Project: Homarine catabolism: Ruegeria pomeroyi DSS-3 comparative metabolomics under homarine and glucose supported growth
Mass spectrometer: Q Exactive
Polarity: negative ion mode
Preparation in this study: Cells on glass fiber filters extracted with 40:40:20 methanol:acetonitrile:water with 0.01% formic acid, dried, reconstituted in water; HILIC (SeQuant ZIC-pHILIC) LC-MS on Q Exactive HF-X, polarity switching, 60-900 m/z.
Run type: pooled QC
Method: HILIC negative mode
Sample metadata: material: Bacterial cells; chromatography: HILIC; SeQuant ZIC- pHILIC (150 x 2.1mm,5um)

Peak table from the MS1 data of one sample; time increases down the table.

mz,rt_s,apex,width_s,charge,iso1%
107.0350,516,1.3e6,1,-,-
132.0556,516,1.1e6,1,-,-
197.8072,516,9.5e5,1,-,-
195.8101,516,7.8e5,1,-,-
121.0507,516,7.6e5,1,-,-
109.0395,516,5.9e5,1,1,4
145.0509,516,5.3e5,1,-,-
80.9155,516,5.2e5,3,-,-
199.8043,516,4.9e5,1,-,-
171.0667,516,3.9e5,1,-,-
83.0238,517,5.3e5,44,-,-
92.9267,517,4.2e5,3,-,-
107.0351,525,5.8e5,1,-,-
153.0385,526,8.2e5,14,1,5
94.9238,528,4.1e5,2,-,-
134.8935,528,1.5e7,91,-,-
135.8936,528,1.8e6,90,-,-
132.8991,528,8.7e5,90,-,-
136.8906,529,5.3e6,90,-,-
137.8907,529,6.2e5,56,-,-
75.0075,529,5.3e5,7,-,-
107.0350,530,5.3e5,1,-,-
94.9238,533,4.6e5,6,-,-
95.9789,535,4.1e5,4,-,-
94.9238,539,4.6e5,1,-,-
94.9238,543,5.0e5,3,-,-
330.9188,544,3.9e5,61,-,-
106.0398,550,2.0e6,3,1,5
92.9267,550,1.0e6,73,-,-
197.8073,550,9.9e5,1,-,-
107.0351,550,8.4e5,1,-,-
195.8102,550,6.9e5,1,-,-
132.0556,550,6.8e5,1,-,-
94.9238,550,6.6e5,5,-,-
132.8667,550,6.3e5,1,-,-
121.0508,550,5.1e5,1,-,-
66.0085,550,5.0e5,1,-,-
199.8043,550,4.8e5,1,-,-
72.9418,550,4.7e5,9,-,-
162.8381,550,4.5e5,1,-,-
160.8410,550,4.3e5,1,-,-
134.8639,550,4.0e5,1,-,-
94.9238,551,4.8e5,1,-,-
107.0351,554,8.1e5,1,-,-
197.8073,554,7.3e5,1,-,-
70.9448,554,6.8e5,40,-,-
94.9238,554,6.6e5,3,-,-
72.9418,554,5.4e5,6,-,-
195.8102,554,5.4e5,1,-,-
132.0556,554,4.8e5,1,-,-
121.0508,554,4.4e5,1,-,-
66.0085,554,4.0e5,1,-,-
75.0075,557,4.4e5,4,-,-
94.9238,557,4.9e5,2,-,-
72.9418,559,4.4e5,4,-,-
94.9238,559,5.6e5,3,-,-
94.9238,562,5.3e5,3,-,-
83.0238,563,3.9e5,10,-,-
286.9118,565,4.5e5,48,-,-
94.9238,565,5.5e5,2,-,-
72.9418,566,4.5e5,7,-,-
75.0075,567,4.5e5,10,-,-
94.9238,567,5.4e5,2,-,-
72.9418,569,4.8e5,12,-,-
94.9238,569,5.5e5,1,-,-
141.0658,570,5.5e5,16,-,-
159.0765,570,4.9e6,15,1,7
75.0075,571,4.3e5,8,-,-
94.9238,572,5.3e5,3,-,-
94.9238,576,5.4e5,2,-,-
96.9685,577,4.0e6,59,-,-
98.9655,577,1.7e6,57,-,-
167.0201,578,6.4e5,17,-,-
94.9238,578,4.9e5,1,-,-
75.0075,579,4.3e5,3,1,4
94.9238,579,5.0e5,2,-,-
94.9238,581,5.0e5,2,-,-
245.1140,583,8.5e5,11,1,12
75.0075,584,4.0e5,4,-,-
94.9238,584,4.6e5,4,-,-
75.0075,586,4.5e5,3,-,-
137.8907,588,5.8e5,28,-,-
94.9238,588,4.6e5,2,-,-
210.9310,589,1.1e6,43,-,-
208.9340,590,2.7e6,93,-,-
75.0075,590,4.1e5,3,-,-
245.0428,590,4.1e5,10,1,7
83.0238,590,5.8e5,24,-,-
160.0605,591,2.3e6,6,1,7
142.0498,591,4.6e5,6,1,7
75.0075,591,4.4e5,20,-,-
215.0322,592,3.9e5,7,1,9
95.9789,593,4.6e5,5,-,-
107.0350,597,4.0e5,12,1,6
83.0238,601,3.9e5,11,-,-
96.9761,605,4.3e5,7,-,-
166.0534,605,4.7e5,63,-,-
116.9273,607,3.5e6,86,-,-
96.9761,607,4.0e5,4,-,-
96.9761,610,4.1e5,3,-,-
83.0238,611,4.3e5,16,-,-
96.9761,612,4.0e5,6,-,-
128.0313,613,6.4e5,11,1,4
81.0445,614,4.8e5,26,-,-
75.0075,615,3.9e5,6,-,-
117.9274,619,4.4e5,64,-,-
81.0445,621,5.0e5,16,-,-
83.0238,621,4.4e5,3,-,-
154.9463,625,9.0e5,33,-,-
96.9761,625,4.3e5,9,-,-
172.9570,626,2.6e6,75,-,-
83.0238,628,4.3e5,6,-,-
232.9242,632,3.9e5,60,-,-
81.0445,634,4.8e5,15,-,-
154.9463,638,8.8e5,41,-,-
142.0499,642,5.8e5,10,1,9
96.9761,643,4.5e5,36,-,-
81.0445,649,4.7e5,5,-,-
121.0283,651,7.3e5,9,-,-
83.0238,651,5.2e5,9,1,4
165.0184,652,2.0e6,8,1,9
81.0445,654,4.7e5,6,-,-
83.0238,655,5.8e5,6,1,3
107.0350,655,5.6e5,3,-,-
109.0395,655,4.9e5,9,-,-
75.0075,658,4.0e5,13,-,-
81.0445,659,4.6e5,3,-,-
145.0607,659,6.6e6,9,-,-
319.0268,659,5.8e5,10,-,-
127.0501,659,5.0e5,10,-,-
95.9789,659,6.6e5,85,-,-
107.0350,662,4.7e5,2,1,5
81.0445,663,4.3e5,4,-,-
351.0407,663,8.3e5,18,-,-
96.9761,665,4.4e5,14,-,-
81.0445,666,4.8e5,8,-,-
75.0075,674,4.2e5,8,-,-
81.0445,675,4.0e5,1,-,-
195.9051,676,5.7e5,117,-,-
272.8831,676,5.2e5,140,-,-
96.9761,679,4.0e5,1,-,-
75.0075,679,4.7e5,4,-,-
81.0445,679,4.8e5,5,-,-
96.9761,679,3.9e5,1,-,-
107.0350,680,6.5e5,5,-,-
96.9761,682,4.6e5,3,-,-
95.9789,684,7.4e5,11,-,-
76.9687,684,1.4e6,169,-,-
245.9708,685,7.3e5,15,-,-
75.0075,685,5.1e5,19,-,-
315.0809,686,1.0e6,19,-,-
146.0447,686,6.2e7,14,1,6
128.0341,686,8.0e6,14,1,6
102.0547,687,7.9e6,13,-,-
168.0268,688,7.8e5,20,-,-
183.9699,688,7.0e5,15,-,-
94.9793,688,1.3e7,187,-,-
61.9951,689,3.3e6,29,-,-
95.9789,689,6.8e5,3,-,-
81.0445,689,5.5e5,14,1,6
96.9761,689,4.6e5,2,-,-
106.0398,689,2.2e6,4,-,-
96.9761,690,4.6e5,3,-,-
194.9051,692,3.4e6,135,-,-
107.0350,693,1.1e6,1,-,-
83.0238,693,8.1e5,2,-,-
109.0395,693,7.2e5,2,-,-
320.0108,693,5.3e5,26,1,11
91.0289,693,5.0e5,1,-,-
145.0509,693,4.2e5,1,-,-
65.0132,693,3.9e5,1,-,-
128.0341,701,4.5e5,5,-,-
81.0445,701,4.5e5,8,-,-
95.9789,703,6.4e5,56,-,-
81.0445,707,4.8e5,5,-,-
81.0445,709,4.4e5,2,-,-
81.0445,711,5.1e5,10,-,-
353.1490,712,1.9e6,12,-,-
132.0556,713,4.4e5,7,-,-
132.0291,715,1.1e6,16,-,-
96.9761,721,4.4e5,23,-,-
109.0395,721,5.2e5,7,-,-
81.0445,721,4.4e5,5,-,-
81.0445,726,4.5e5,3,-,-
154.9463,727,8.8e5,65,-,-
121.0432,729,3.3e6,9,1,5
109.0395,730,5.3e5,6,-,-
172.9570,731,2.7e6,68,-,-
117.0181,731,7.8e5,9,1,7
81.0445,733,4.5e5,7,-,-
171.0151,734,5.3e5,9,-,-
145.0131,737,2.0e6,9,1,6
101.0231,737,6.7e5,10,-,-
83.0238,741,7.7e5,19,1,3
109.0394,741,7.0e5,5,1,6
81.0445,741,4.7e5,46,-,-
91.0289,741,4.4e5,3,1,6
106.0398,741,2.7e6,7,1,5
107.0350,741,9.2e5,6,-,-
132.0555,741,5.4e5,4,-,-
95.9789,750,4.5e5,6,-,-
132.0556,752,4.6e5,14,-,-
109.0395,755,6.2e5,14,-,-
95.9789,757,4.1e5,3,-,-
95.9789,760,4.2e5,5,-,-
165.0184,761,4.6e5,9,1,10
353.1490,762,1.6e6,12,1,1
109.0395,765,6.5e5,24,-,-
132.0556,765,4.4e5,7,-,-
132.0556,768,4.1e5,9,-,-
133.0131,769,3.3e6,10,-,-
109.0395,786,5.7e5,38,-,-
132.0556,786,4.6e5,36,-,-
91.0289,786,4.0e5,31,-,-
81.0445,788,4.5e5,24,-,-
81.0445,810,4.0e5,15,-,-
109.0395,823,4.9e5,3,-,-
81.0445,823,4.0e5,2,-,-
81.0445,829,4.1e5,3,-,-
95.9829,838,2.8e6,8,-,-
109.0394,838,6.7e5,7,1,8
138.9695,839,4.0e5,8,-,-
140.9762,839,5.2e6,7,-,-
109.0395,841,7.5e5,4,-,-
259.8392,843,8.4e5,20,-,-
118.9408,843,6.1e5,20,-,-
81.0445,843,5.5e5,58,-,-
91.0289,843,5.0e5,4,-,-
75.0075,843,4.1e5,22,-,-
61.9952,845,4.4e6,19,-,-
97.9630,845,5.3e5,10,-,-
61.0166,845,4.2e5,1,-,-
196.9304,845,8.3e5,10,-,-
96.9762,845,4.6e5,7,-,-
216.9089,846,1.2e6,11,-,-
195.9262,846,8.2e5,9,-,-
61.0165,846,5.9e5,3,-,-
98.9630,846,2.6e6,10,-,-
79.9560,846,1.2e6,11,-,-
98.9545,846,1.4e7,10,-,-
96.9588,847,3.0e8,10,-,-
194.9267,847,4.5e7,10,1,0
106.0398,847,3.7e6,2,-,-
97.9581,847,2.4e6,10,-,-
107.0350,847,1.3e6,2,-,-
61.0170,847,6.5e5,3,-,-
65.0132,847,5.4e5,2,-,-
292.8947,847,5.0e5,7,-,-
68.0129,847,4.4e5,2,-,-
92.0242,847,4.3e5,2,-,-
176.9161,848,5.1e5,9,-,-
62.9961,849,3.2e6,21,-,-
83.0238,849,1.3e6,2,-,-
145.0509,849,6.7e5,3,-,-
66.0085,849,5.5e5,2,-,-
68.0129,849,5.1e5,2,-,-
82.0286,849,4.0e5,2,-,-
91.0289,849,6.4e5,4,-,-
65.0132,850,6.0e5,1,-,-
132.0556,851,5.0e5,5,-,-
61.9870,851,4.6e6,300,-,-
97.0087,851,6.6e5,1,-,-
61.0166,851,5.7e5,1,-,-
196.8846,851,5.4e5,21,-,-
61.0169,851,6.0e5,1,-,-
88.9867,854,7.6e5,19,-,-
83.0238,855,8.0e5,4,-,-
174.9365,858,7.9e5,32,-,-
191.0190,861,1.1e6,7,1,7
194.9052,862,8.6e5,94,-,-
76.9688,868,3.9e5,22,-,-
116.9273,879,1.6e6,197,-,-
76.9687,884,3.9e5,23,-,-
91.0289,887,3.9e5,5,-,-
96.9588,888,1.1e7,1,-,-
134.8935,888,9.9e5,1,-,-
194.9268,888,6.5e5,1,-,-
98.9546,888,4.8e5,1,-,-
109.0395,911,5.0e5,21,-,-
81.0445,916,4.2e5,13,-,-
134.8935,919,1.5e6,1,-,-
107.0351,919,9.6e5,2,-,-
96.9684,919,5.8e5,1,-,-
132.0556,919,5.4e5,2,1,8
136.8906,919,5.1e5,1,-,-
146.0448,919,5.0e5,1,-,-
91.0289,920,5.1e5,8,-,-
172.9570,927,5.0e5,203,-,-
96.9588,1022,4.2e6,1,-,-
109.0394,1043,5.5e5,47,-,-
109.0394,1079,5.1e5,20,-,-
96.9588,1080,5.9e5,3,-,-
96.9588,1131,1.3e6,1,-,-
96.9588,1150,5.6e5,3,-,-
96.9588,1200,9.7e5,1,-,-
90.9700,1200,4.4e5,35,-,-
90.9700,1222,4.1e5,44,-,-
91.0288,1286,3.9e5,97,-,-
91.0288,1320,4.0e5,28,-,-
96.9588,1339,1.3e6,1,-,-
91.0288,1370,4.7e5,49,-,-
68.0129,1374,4.2e5,12,-,-
122.0347,1374,4.0e5,1,-,-
122.0347,1378,4.2e5,4,-,-
212.0743,1381,2.9e7,25,1,10
122.0347,1381,4.5e5,2,-,-
68.0129,1381,6.1e5,4,-,-
90.9700,1383,7.7e5,136,-,-
68.0129,1387,7.1e5,6,1,4
122.0347,1387,4.9e5,6,-,-
98.0234,1390,4.1e5,17,-,-
122.0347,1391,6.1e5,5,-,-
134.0348,1391,4.3e5,12,-,-
86.0234,1391,4.2e5,22,-,-
122.0347,1393,6.7e5,1,-,-
107.0238,1396,4.7e5,8,-,-
90.9700,1396,8.1e5,25,-,-
95.0237,1399,4.6e5,3,-,-
125.0344,1400,4.0e5,12,-,-
107.0238,1401,5.5e5,5,-,-
81.0445,1401,4.3e5,13,-,-
81.0445,1403,4.5e5,4,-,-
80.9639,1406,3.9e5,28,-,-
124.0504,1406,4.0e5,21,-,-
121.0395,1407,4.5e5,13,-,-
145.0509,1407,5.4e5,109,-,-
65.9972,1407,4.6e5,6,-,-
81.0445,1407,4.5e5,2,-,-
107.0238,1408,6.8e5,8,-,-
108.0190,1408,4.6e5,5,-,-
111.0187,1409,4.3e5,6,-,-
80.9639,1409,4.0e5,1,-,-
80.9639,1411,4.3e5,2,-,-
121.0395,1411,4.6e5,2,-,-
97.0394,1411,4.2e5,17,-,-
96.0078,1411,4.0e5,3,-,-
111.0187,1413,4.8e5,4,-,-
90.9700,1413,8.0e5,4,-,-
110.0347,1413,4.7e5,16,-,-
96.0078,1413,4.4e5,3,-,-
75.0074,1413,3.9e5,5,-,-
81.0445,1417,5.2e5,8,-,-
65.9972,1418,6.1e5,6,-,-
66.0085,1418,6.0e5,17,-,-
97.0394,1418,4.8e5,7,-,-
137.0345,1419,4.6e5,10,-,-
90.9700,1419,7.5e5,4,-,-
74.0234,1420,5.5e5,18,-,-
75.0075,1420,4.6e5,6,-,-
113.0344,1420,4.8e5,12,-,-
132.0556,1421,8.9e5,110,-,-
121.0395,1421,5.7e5,9,-,-
81.0445,1422,5.2e5,5,-,-
90.9700,1423,7.4e5,4,-,-
97.0394,1423,5.7e5,6,-,-
66.0085,1424,6.8e5,7,-,-
114.0184,1424,3.9e5,20,-,-
94.9917,1424,6.6e5,63,-,-
93.0081,1424,4.5e5,8,-,-
121.0395,1425,6.2e5,1,-,-
105.0445,1425,4.9e5,31,-,-
107.0350,1425,1.2e6,110,-,-
90.9700,1426,7.6e5,5,-,-
111.0187,1426,7.2e5,15,-,-
119.0238,1427,5.2e5,10,-,-
124.0504,1427,5.2e5,16,-,-
75.0075,1427,5.4e5,7,-,-
90.9700,1430,8.5e5,7,-,-
80.9639,1430,5.7e5,19,-,-
81.0445,1431,5.9e5,11,-,-
114.0184,1431,4.6e5,9,-,-
137.0345,1431,6.6e5,11,-,-
69.0081,1431,5.0e5,23,-,-
175.0616,1431,4.5e5,97,-,-
75.0075,1433,6.1e5,4,-,-
121.0395,1433,6.9e5,8,-,-
73.0156,1433,6.4e5,12,-,-
119.0238,1433,5.6e5,5,-,-
94.9917,1435,6.6e5,11,-,-
80.9639,1435,5.9e5,5,-,-
75.0075,1435,6.0e5,1,-,-
97.0394,1436,7.3e5,12,-,-
94.9917,1436,6.2e5,19,-,-
81.0445,1436,6.2e5,5,-,-
120.0555,1436,4.0e5,13,-,-
108.0190,1436,8.2e5,15,-,-
72.9918,1436,4.4e5,18,-,-
73.0156,1438,7.8e5,7,1,2
121.0395,1438,7.4e5,8,-,-
90.9701,1441,8.8e5,9,-,-
97.0394,1442,7.5e5,1,-,-
127.0501,1442,3.9e5,13,-,-
108.0190,1442,8.7e5,1,-,-
113.0344,1442,9.0e5,30,-,-
124.0504,1442,5.7e5,19,-,-
72.9918,1442,5.6e5,8,-,-
80.9639,1443,5.9e5,7,-,-
90.9700,1444,8.4e5,9,-,-
121.0395,1445,7.9e5,3,-,-
81.0445,1445,6.3e5,15,-,-
